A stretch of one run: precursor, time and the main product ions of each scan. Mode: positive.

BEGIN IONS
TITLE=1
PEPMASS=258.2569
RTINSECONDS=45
110.074 50
125.040 43
127.048 51
131.038 43
132.104 100
133.083 47
147.102 49
151.111 35
152.939 54
157.085 33
165.046 39
175.115 35
197.116 60
198.146 53
209.992 45
214.955 56
216.200 52
225.074 33
225.110 56
239.095 38
239.143 48
243.130 96
END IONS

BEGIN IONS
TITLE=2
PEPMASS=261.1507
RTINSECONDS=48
101.140 22
113.983 21
116.958 23
132.101 100
134.049 25
146.058 21
147.080 22
148.061 23
150.017 21
165.127 20
181.949 22
195.110 21
196.025 21
197.129 39
198.111 50
215.137 53
216.033 20
216.165 22
225.126 23
243.103 20
243.132 71
244.116 57
END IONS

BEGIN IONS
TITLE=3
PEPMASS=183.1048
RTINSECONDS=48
107.085 54
119.046 23
120.930 55
123.047 46
123.976 38
124.047 54
125.055 100
125.983 61
126.963 46
138.065 40
141.015 51
141.955 97
155.073 54
163.057 41
165.060 62
168.004 43
169.892 48
181.069 85
END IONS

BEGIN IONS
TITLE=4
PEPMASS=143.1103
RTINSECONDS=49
97.102 57
115.055 45
123.042 63
125.096 100
END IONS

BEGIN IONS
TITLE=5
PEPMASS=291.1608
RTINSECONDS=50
93.033 16
100.076 21
126.065 19
160.130 100
161.096 19
161.136 29
183.116 23
203.110 18
216.188 21
217.064 17
226.153 16
229.120 22
237.013 18
246.091 16
248.080 18
255.190 17
259.971 20
265.312 18
274.991 16
288.009 16
289.135 16
289.189 16
END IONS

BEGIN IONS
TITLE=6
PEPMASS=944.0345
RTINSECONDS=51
249.081 100
291.064 61
307.893 61
398.980 75
452.831 67
463.999 78
557.090 75
583.705 57
654.467 71
669.975 94
690.189 59
707.286 73
754.750 59
760.968 75
767.052 63
768.513 59
772.640 61
786.951 59
790.936 75
796.038 76
800.075 71
843.065 63
END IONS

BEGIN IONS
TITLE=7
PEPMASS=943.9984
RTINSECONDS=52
175.115 40
205.092 40
207.100 39
225.059 29
262.155 45
383.093 28
410.192 29
420.792 34
434.754 28
521.903 31
527.048 26
574.185 41
634.947 30
660.125 42
694.005 36
731.417 28
754.449 35
797.689 34
810.075 33
908.948 24
934.694 29
944.003 100
END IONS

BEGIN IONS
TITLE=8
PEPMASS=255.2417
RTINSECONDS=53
85.870 27
116.921 16
143.041 21
166.080 60
168.019 44
194.118 68
197.074 48
201.189 66
203.019 51
207.115 54
208.121 17
216.958 29
217.777 76
234.084 59
235.050 59
235.114 35
236.113 46
237.114 50
239.148 34
242.064 29
253.124 100
END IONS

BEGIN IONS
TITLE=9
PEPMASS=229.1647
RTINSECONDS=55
113.958 16
114.974 14
116.072 100
117.068 20
118.082 19
128.874 17
128.955 16
131.924 13
144.045 27
150.098 15
153.112 14
169.048 19
171.799 21
183.112 36
183.143 12
184.108 23
186.954 18
189.957 14
197.010 18
211.118 30
227.124 18
227.167 21
END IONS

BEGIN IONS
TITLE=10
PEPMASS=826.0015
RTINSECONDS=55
229.153 73
397.118 37
414.942 54
485.901 62
488.106 87
501.167 92
508.137 81
552.884 40
571.913 75
594.690 54
621.043 75
622.025 46
622.889 35
631.522 100
636.995 63
650.913 75
679.175 63
682.041 50
686.070 71
737.115 67
794.158 77
823.361 73
END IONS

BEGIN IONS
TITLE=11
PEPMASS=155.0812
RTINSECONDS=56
95.085 100
102.009 97
111.022 91
113.962 79
116.975 55
121.094 84
135.095 28
137.036 81
146.116 78
153.087 72
END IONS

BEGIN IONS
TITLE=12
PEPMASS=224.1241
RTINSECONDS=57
104.057 95
120.081 100
126.958 91
138.817 70
176.120 73
177.003 73
178.103 54
179.140 73
179.949 61
180.138 66
181.045 62
182.018 79
183.140 96
184.108 80
186.914 100
187.096 50
199.935 64
205.089 57
209.196 62
221.037 57
222.125 91
222.154 62
END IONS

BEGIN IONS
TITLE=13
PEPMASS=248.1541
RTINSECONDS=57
84.038 34
131.086 41
132.109 54
159.009 35
159.046 30
168.937 31
187.014 23
213.109 41
217.146 53
229.011 40
229.090 27
229.116 100
231.212 34
233.083 33
246.156 43
END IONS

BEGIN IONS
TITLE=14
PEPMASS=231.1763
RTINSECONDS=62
112.083 27
116.068 57
118.084 22
119.090 27
132.103 37
144.963 36
145.962 17
146.979 20
155.113 20
170.126 25
174.975 25
183.040 22
183.110 100
185.166 37
188.080 23
192.995 18
197.119 19
207.026 13
209.064 15
212.010 27
229.110 47
229.152 30
END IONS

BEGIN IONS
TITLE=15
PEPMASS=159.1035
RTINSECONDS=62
97.971 39
117.064 42
118.063 28
132.077 33
140.081 30
141.086 36
142.055 33
142.095 32
143.067 28
143.990 42
144.961 5
157.082 100
157.122 37
END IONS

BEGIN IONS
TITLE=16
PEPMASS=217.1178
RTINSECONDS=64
102.087 89
125.057 95
130.011 91
136.068 65
145.045 84
149.131 56
151.077 76
157.097 64
168.076 16
171.093 87
177.003 65
181.088 71
195.104 85
197.125 100
198.132 78
198.942 56
199.977 69
201.963 62
201.988 60
208.009 73
209.124 95
215.022 78
END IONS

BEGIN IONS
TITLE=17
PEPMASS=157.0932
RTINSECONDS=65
110.070 57
123.998 50
124.973 41
139.079 45
141.089 100
141.958 51
155.109 55
END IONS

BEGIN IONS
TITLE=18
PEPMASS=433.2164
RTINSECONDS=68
142.064 42
157.859 30
181.050 43
188.071 53
195.096 40
204.084 24
205.098 100
206.099 24
207.120 30
231.170 34
239.092 33
245.096 34
300.186 29
302.117 29
349.027 45
366.283 27
374.075 38
387.249 36
393.225 34
400.241 28
426.079 46
431.275 27
END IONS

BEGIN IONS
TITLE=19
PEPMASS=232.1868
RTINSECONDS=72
77.033 97
100.992 66
132.098 61
139.030 64
141.011 73
149.095 61
157.982 100
168.996 56
184.117 69
190.959 78
199.038 78
210.930 76
212.076 71
212.117 69
216.097 81
217.028 69
217.097 76
217.143 78
223.054 75
225.217 49
230.122 69
230.199 59
END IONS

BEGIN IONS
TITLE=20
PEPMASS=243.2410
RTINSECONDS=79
107.081 37
120.078 30
121.954 34
127.075 31
129.052 34
142.977 36
144.100 34
165.084 36
183.021 43
183.062 28
183.098 100
195.065 41
200.157 29
202.946 33
205.060 35
209.041 42
209.098 49
210.153 47
225.014 28
225.160 33
229.124 63
241.108 43
END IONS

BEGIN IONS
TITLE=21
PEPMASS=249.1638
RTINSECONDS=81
123.080 61
123.133 100
136.073 93
137.075 77
141.100 70
157.095 77
206.039 98
208.141 77
213.106 53
229.159 60
229.891 58
233.086 51
247.141 70
END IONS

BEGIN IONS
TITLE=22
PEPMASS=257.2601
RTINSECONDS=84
118.089 45
118.964 40
139.042 55
157.157 48
163.075 56
166.090 51
184.065 50
195.060 61
197.128 40
197.192 46
208.955 54
214.091 73
214.935 50
237.117 43
239.067 48
239.153 100
240.997 51
241.108 45
242.897 44
243.202 41
253.020 56
255.091 57
END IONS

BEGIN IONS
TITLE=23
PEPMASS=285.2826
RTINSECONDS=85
152.145 55
153.126 55
155.078 70
157.130 55
167.035 54
175.009 71
191.149 51
194.024 66
195.112 52
195.171 64
204.033 60
213.185 64
239.024 57
241.025 56
244.912 55
251.124 73
254.084 70
260.045 58
283.122 81
283.140 52
283.160 100
283.259 75
END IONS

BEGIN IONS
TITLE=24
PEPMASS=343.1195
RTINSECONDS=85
105.034 67
119.083 39
142.102 55
156.079 50
168.027 55
170.939 39
181.082 54
183.098 100
188.033 36
217.105 49
230.033 45
246.925 43
251.095 45
256.132 38
281.104 39
287.085 68
307.080 33
308.043 58
323.228 49
326.162 49
341.186 46
341.263 35
END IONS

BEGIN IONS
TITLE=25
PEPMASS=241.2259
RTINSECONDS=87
117.087 36
121.101 54
136.113 68
140.041 43
155.083 54
159.117 47
179.072 33
181.078 95
183.101 100
192.931 31
193.160 34
197.072 47
201.177 36
206.119 15
211.057 50
221.076 30
239.091 32
239.122 46
END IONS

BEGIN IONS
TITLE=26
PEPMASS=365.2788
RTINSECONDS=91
140.065 54
160.134 86
167.071 80
176.143 90
196.154 54
203.079 96
212.160 98
221.058 98
223.102 68
226.956 100
232.148 66
232.169 42
237.129 82
303.266 48
317.142 36
345.112 54
357.093 42
END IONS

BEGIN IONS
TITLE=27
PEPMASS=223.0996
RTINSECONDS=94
130.995 56
133.032 64
164.078 100
166.049 8
184.949 64
190.998 68
195.140 56
207.066 74
207.140 44
END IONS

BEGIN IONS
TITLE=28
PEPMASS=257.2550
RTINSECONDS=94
103.071 89
132.913 49
133.085 80
136.873 60
141.124 69
151.844 100
165.089 91
184.943 58
189.779 78
195.018 73
198.118 65
203.104 58
209.052 80
223.158 29
225.104 51
225.142 25
234.937 40
236.936 65
239.148 75
239.157 93
251.831 29
255.186 98
END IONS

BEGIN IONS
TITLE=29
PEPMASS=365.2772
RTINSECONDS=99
124.973 78
130.927 63
133.083 67
146.082 100
149.944 47
160.132 95
161.136 72
167.069 60
182.077 62
200.005 95
205.000 63
219.154 72
251.083 58
273.064 75
298.361 60
307.153 50
315.122 82
339.959 82
341.241 60
348.169 58
363.159 58
363.288 62
END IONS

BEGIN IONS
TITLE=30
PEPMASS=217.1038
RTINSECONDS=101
110.059 37
110.848 5
144.079 89
145.081 26
155.071 37
173.966 40
178.021 37
183.101 100
186.930 37
199.133 8
215.054 45
217.102 48
END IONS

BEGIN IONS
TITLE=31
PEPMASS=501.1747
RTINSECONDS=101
137.061 100
232.986 7
263.135 41
277.154 39
290.969 38
297.151 46
299.104 43
300.852 38
322.939 37
325.113 56
328.124 25
343.956 46
384.138 11
392.085 26
394.125 71
411.243 38
413.241 36
428.346 9
441.109 22
450.222 41
476.962 40
END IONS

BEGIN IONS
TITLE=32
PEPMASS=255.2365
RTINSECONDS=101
112.022 39
121.101 36
130.099 39
141.953 40
142.815 38
149.015 38
153.127 42
177.096 31
198.191 46
207.069 31
208.104 29
209.101 32
212.981 37
219.118 48
231.043 47
237.215 33
238.117 32
239.151 100
241.139 32
251.108 40
253.064 34
253.114 42
END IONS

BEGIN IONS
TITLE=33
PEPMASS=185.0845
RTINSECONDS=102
86.977 26
100.076 28
102.065 28
109.043 31
112.024 28
113.962 26
120.864 30
123.080 33
125.063 29
125.980 26
127.080 25
128.964 28
128.994 27
141.958 82
145.931 30
149.830 25
151.077 32
154.061 28
165.089 57
181.171 26
183.056 31
183.101 100
END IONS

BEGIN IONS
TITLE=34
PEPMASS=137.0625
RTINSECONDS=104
94.044 20
105.026 37
106.993 29
118.958 25
121.038 100
128.046 36
131.007 34
135.118 30
END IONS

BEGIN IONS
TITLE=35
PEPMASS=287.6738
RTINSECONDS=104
109.034 27
119.079 30
139.035 16
139.115 28
147.051 26
150.925 22
153.033 22
156.024 27
171.114 30
184.984 27
188.072 22
226.956 22
227.127 24
237.991 23
246.050 13
247.094 28
255.079 33
267.111 25
267.160 20
269.138 26
271.088 30
285.281 100
END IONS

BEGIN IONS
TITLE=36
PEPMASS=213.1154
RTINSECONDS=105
125.985 35
157.030 50
159.127 23
169.087 37
173.166 23
193.118 28
195.122 100
196.064 29
202.022 32
211.060 33
211.086 21
211.143 35
END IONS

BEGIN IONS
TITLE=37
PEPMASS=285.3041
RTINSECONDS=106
80.083 98
101.962 73
117.053 78
139.112 100
141.162 75
173.093 69
207.075 76
223.102 54
224.096 68
227.127 54
230.160 71
235.019 81
237.215 75
243.062 85
243.221 69
253.083 64
265.241 61
266.143 53
266.253 64
267.092 68
268.111 76
270.767 54
END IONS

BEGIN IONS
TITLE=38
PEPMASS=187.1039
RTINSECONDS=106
109.068 32
113.964 33
114.841 34
120.021 38
120.043 29
125.095 32
125.965 25
125.989 27
128.064 34
128.982 12
131.000 28
140.961 32
145.928 29
145.950 31
147.974 23
154.984 29
155.031 43
161.964 26
169.090 32
170.014 32
171.179 10
185.078 100
END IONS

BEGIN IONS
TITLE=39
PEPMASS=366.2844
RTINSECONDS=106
83.010 71
151.082 74
160.128 78
167.064 74
184.016 76
191.042 53
232.148 55
250.163 81
276.038 78
277.084 67
277.943 62
285.058 24
301.152 69
305.169 52
306.111 64
338.120 100
348.329 53
349.314 76
351.273 50
364.092 74
364.127 47
364.157 45
END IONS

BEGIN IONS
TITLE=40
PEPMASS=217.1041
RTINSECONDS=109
96.863 12
114.049 12
133.069 12
137.094 11
139.070 11
140.051 12
142.126 12
144.079 31
158.868 12
163.034 11
165.094 11
182.906 14
183.099 57
190.080 14
191.180 13
192.994 13
199.103 15
200.005 11
201.005 13
201.107 31
215.162 12
217.102 100
END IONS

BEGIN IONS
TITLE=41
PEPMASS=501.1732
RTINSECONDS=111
133.929 72
156.076 67
173.009 92
181.085 77
184.065 98
185.079 84
186.087 81
207.129 70
211.095 73
234.187 66
272.111 72
285.156 77
295.159 78
299.157 87
331.163 77
345.153 91
373.040 100
405.158 94
417.712 83
419.096 86
456.068 72
487.569 77
END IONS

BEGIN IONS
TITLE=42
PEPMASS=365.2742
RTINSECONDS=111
104.059 58
160.140 76
167.076 64
175.099 53
217.140 65
220.003 67
223.096 50
226.057 53
232.150 100
239.963 54
248.149 78
252.159 72
285.270 46
288.134 64
303.107 78
305.151 64
321.082 50
324.023 71
338.310 60
346.226 61
357.722 76
363.191 58
END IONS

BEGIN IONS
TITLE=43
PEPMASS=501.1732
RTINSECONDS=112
78.056 52
170.056 86
192.873 64
196.067 64
220.042 100
225.119 62
239.126 69
285.166 55
294.842 67
327.083 76
371.251 57
382.214 26
387.132 62
421.042 41
422.120 45
439.076 41
470.474 69
485.195 52
485.252 45
491.828 50
495.131 72
499.218 36
END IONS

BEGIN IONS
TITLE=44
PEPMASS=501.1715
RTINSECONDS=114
106.056 60
122.086 100
133.065 49
134.042 55
185.082 67
199.007 96
283.153 52
295.119 48
298.135 67
317.079 57
323.239 57
335.191 94
343.112 57
347.127 75
386.248 67
424.061 49
444.162 55
459.134 48
461.897 52
467.126 52
488.190 51
489.118 57
END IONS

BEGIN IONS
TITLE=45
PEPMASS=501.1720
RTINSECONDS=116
149.012 61
181.000 67
181.080 82
199.074 75
223.111 70
243.143 85
246.131 73
283.069 63
283.354 66
287.179 66
289.176 63
293.793 70
301.135 66
341.127 64
365.176 67
369.130 75
403.217 70
414.156 73
441.239 63
445.119 64
455.746 75
461.803 100
END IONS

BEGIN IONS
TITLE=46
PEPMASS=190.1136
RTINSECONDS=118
111.074 21
131.050 26
134.954 13
143.940 41
144.064 24
144.100 100
146.974 23
148.949 22
148.971 29
149.966 30
168.978 25
170.012 19
170.976 28
171.102 44
172.089 26
188.050 26
END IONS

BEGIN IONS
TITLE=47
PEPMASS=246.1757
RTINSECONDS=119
113.962 68
114.969 63
120.080 66
129.098 59
130.068 59
149.027 98
173.080 57
181.021 62
181.069 79
188.031 66
190.144 81
194.116 82
201.020 85
203.054 65
203.090 100
226.992 66
227.118 57
228.043 63
228.157 65
229.096 78
234.797 84
244.259 76
END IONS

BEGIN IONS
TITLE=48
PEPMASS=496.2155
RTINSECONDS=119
133.051 47
153.053 49
154.070 68
158.954 52
162.928 61
164.068 48
185.080 88
192.108 59
195.063 58
201.014 45
209.077 71
214.101 46
227.091 71
251.096 45
281.101 100
291.081 64
295.156 63
308.117 46
331.119 55
352.098 51
390.212 46
493.259 46
END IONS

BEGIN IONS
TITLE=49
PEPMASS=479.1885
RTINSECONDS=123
125.053 40
153.052 38
181.048 46
181.083 41
185.081 70
209.080 99
223.066 42
227.086 51
251.093 41
275.077 40
281.103 87
281.137 40
293.101 40
297.009 41
299.111 76
310.311 56
317.125 100
384.911 48
387.101 48
458.494 42
468.215 41
477.262 44
END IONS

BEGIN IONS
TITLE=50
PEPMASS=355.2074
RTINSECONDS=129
118.030 58
130.067 47
139.037 52
149.990 41
175.096 62
182.080 50
182.126 50
183.089 47
190.042 45
199.100 43
200.025 45
209.082 46
236.085 51
237.139 48
250.150 43
262.129 42
271.078 49
293.068 54
353.163 100
353.189 47
353.253 43
353.682 55
END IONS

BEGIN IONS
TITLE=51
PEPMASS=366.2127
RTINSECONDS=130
137.054 61
153.063 49
185.079 92
185.132 55
185.149 70
200.137 77
219.067 100
221.079 55
233.119 52
253.112 51
261.167 55
293.913 59
316.133 66
322.152 57
334.125 67
342.047 51
342.702 59
344.802 67
348.180 60
350.192 49
359.086 49
363.212 49
END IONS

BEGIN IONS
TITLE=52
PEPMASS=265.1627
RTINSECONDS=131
104.096 83
116.067 50
120.078 86
128.985 51
130.997 51
131.029 46
143.060 61
164.971 63
166.089 100
167.092 74
173.111 49
174.983 49
176.791 58
187.020 52
201.115 52
209.122 75
219.163 58
239.141 52
245.102 56
246.122 49
253.175 52
263.132 83
END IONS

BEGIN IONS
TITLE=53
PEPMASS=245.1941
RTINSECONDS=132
99.037 44
101.108 43
131.086 43
132.056 60
132.102 93
133.021 46
146.063 46
151.114 45
152.098 62
169.089 62
183.075 42
183.099 59
185.081 47
187.070 100
189.020 42
189.045 62
191.108 44
197.129 80
198.076 57
199.055 60
207.143 54
227.133 58
END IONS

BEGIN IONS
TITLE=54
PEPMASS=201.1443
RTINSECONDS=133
93.997 61
102.087 55
103.925 54
107.083 70
107.934 66
112.932 67
118.084 62
123.084 50
126.063 59
135.081 67
139.058 76
140.104 100
141.093 62
147.106 51
157.966 62
158.004 51
158.094 53
158.112 67
171.025 58
181.087 50
199.091 57
199.116 59
END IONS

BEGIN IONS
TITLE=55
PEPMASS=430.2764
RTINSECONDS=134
76.921 42
100.070 40
133.046 39
144.090 42
147.114 46
167.046 43
188.921 39
209.078 48
222.080 40
237.102 44
240.090 47
241.145 57
246.149 100
307.087 45
309.131 44
321.699 40
342.209 39
353.167 39
369.112 74
372.203 48
401.130 44
411.222 98
END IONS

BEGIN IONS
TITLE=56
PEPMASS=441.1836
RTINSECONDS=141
167.110 72
208.095 74
225.172 76
226.905 78
239.101 68
240.071 65
243.081 68
263.090 68
263.145 74
281.134 68
285.075 74
328.206 66
329.155 69
329.210 66
355.182 66
362.435 100
372.160 96
381.156 65
395.268 66
401.173 65
424.204 75
425.204 72
END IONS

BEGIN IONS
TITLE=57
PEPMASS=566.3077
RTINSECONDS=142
126.981 84
144.081 100
181.048 88
202.084 78
218.094 76
249.178 81
280.140 73
292.144 72
311.121 76
328.113 78
329.199 75
381.210 75
413.205 78
446.152 78
447.229 72
453.132 73
468.688 81
470.184 87
510.243 75
539.614 85
550.299 79
563.879 85
END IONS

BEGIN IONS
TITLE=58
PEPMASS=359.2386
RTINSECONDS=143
129.100 99
132.104 86
179.143 57
181.133 69
185.166 100
194.107 59
205.089 100
212.140 67
229.121 84
229.144 60
238.013 56
271.192 63
289.152 62
308.089 65
315.065 64
317.114 77
326.076 56
340.091 67
341.178 85
354.852 59
356.653 59
357.210 57
END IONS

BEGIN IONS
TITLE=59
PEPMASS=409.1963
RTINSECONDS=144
90.920 48
104.934 47
110.070 48
123.040 48
151.079 54
197.041 48
198.182 47
215.154 62
228.169 50
230.100 44
245.012 44
252.147 55
257.091 44
260.141 47
347.816 53
371.735 50
391.699 47
405.194 48
407.188 100
407.227 53
407.273 48
407.456 60
END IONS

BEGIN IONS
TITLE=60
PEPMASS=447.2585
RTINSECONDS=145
100.860 38
112.087 39
158.109 39
159.064 37
190.050 45
207.138 39
213.161 38
225.143 100
230.118 48
246.141 37
247.147 50
253.020 43
347.197 42
357.124 37
361.182 38
403.205 57
415.429 46
429.830 38
443.231 50
444.242 85
445.219 38
445.270 80
END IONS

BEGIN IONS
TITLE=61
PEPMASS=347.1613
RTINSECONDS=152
155.063 37
167.069 100
174.925 29
175.063 41
181.085 46
182.045 30
189.069 37
211.074 74
223.988 34
225.080 39
235.071 41
253.087 46
254.092 30
275.104 64
286.131 28
293.111 39
301.109 37
303.123 38
311.130 40
315.127 32
333.786 29
345.164 30
END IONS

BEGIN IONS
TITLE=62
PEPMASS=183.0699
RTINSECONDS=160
91.049 42
95.009 38
109.026 41
112.012 33
118.942 35
121.100 35
122.970 33
123.043 86
125.064 35
127.038 71
141.053 35
151.062 39
153.055 44
153.186 41
155.029 41
155.069 100
155.106 34
156.071 36
162.050 43
164.103 34
170.056 37
181.054 94
END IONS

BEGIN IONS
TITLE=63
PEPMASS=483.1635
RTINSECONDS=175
107.026 4
132.057 4
135.046 4
138.032 6
140.047 6
144.078 4
151.036 8
153.054 8
159.117 4
164.050 4
181.049 100
182.051 10
183.051 6
199.056 5
231.064 13
249.067 6
325.090 6
326.096 7
343.101 19
344.102 6
402.746 5
481.257 5
END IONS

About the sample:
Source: Homo sapiens
Instrument: maXis
Study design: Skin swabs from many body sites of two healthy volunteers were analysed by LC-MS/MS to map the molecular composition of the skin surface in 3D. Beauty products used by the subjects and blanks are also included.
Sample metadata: material: skin swab
Title: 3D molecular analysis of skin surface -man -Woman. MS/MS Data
